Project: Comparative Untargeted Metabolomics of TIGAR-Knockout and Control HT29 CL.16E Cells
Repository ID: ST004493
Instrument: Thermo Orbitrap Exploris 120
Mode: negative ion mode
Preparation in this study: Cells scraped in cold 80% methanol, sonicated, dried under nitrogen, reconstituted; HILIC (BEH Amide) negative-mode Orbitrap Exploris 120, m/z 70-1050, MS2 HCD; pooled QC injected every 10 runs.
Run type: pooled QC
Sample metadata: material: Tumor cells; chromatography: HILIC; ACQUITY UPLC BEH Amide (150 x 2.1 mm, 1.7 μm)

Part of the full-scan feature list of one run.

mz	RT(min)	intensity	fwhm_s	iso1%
541.2424	3.57	1.8e5	2	-
572.3357	3.57	1.8e5	2	-
686.4157	3.57	1.8e5	2	-
441.2349	3.57	1.8e5	1	-
583.3242	3.57	1.6e5	2	-
709.4234	3.57	1.5e5	2	33
449.0802	3.57	1.4e5	1	-
519.0811	3.57	1.4e5	2	-
508.2680	3.57	1.4e5	2	-
544.2659	3.57	1.3e5	2	-
447.0642	3.57	1.2e5	2	-
546.2825	3.57	1.2e5	2	-
721.3859	3.57	1.1e5	2	-
544.3061	3.57	7.4e5	2	24
496.2682	3.57	6.7e5	2	29
533.0641	3.57	5.3e5	2	-
471.0756	3.57	4.8e5	1	-
690.4343	3.57	3.9e5	2	38
474.0759	3.57	3.8e5	1	31
585.3404	3.57	3.5e5	2	-
500.1032	3.57	3.1e5	2	-
443.0814	3.57	2.4e5	1	-
570.3200	3.57	2.4e5	2	46
662.4040	3.57	2.4e5	2	68
586.3451	3.57	2.3e5	2	-
600.0742	3.57	2.2e5	1	38
510.3195	3.57	2.1e5	2	34
521.0654	3.57	2.1e5	2	-
473.1443	3.57	2.1e5	2	-
828.3979	3.57	1.8e5	1	37
477.0752	3.57	1.8e5	2	-
501.0869	3.57	1.6e5	1	-
468.2468	3.57	1.6e5	2	-
510.2843	3.57	1.5e5	2	-
611.3055	3.57	1.5e5	1	-
538.2792	3.57	1.4e5	2	-
808.4551	3.57	1.4e5	2	-
694.3949	3.57	1.4e5	2	-
683.1856	3.57	1.2e5	2	-
455.0800	3.57	1.2e5	1	-
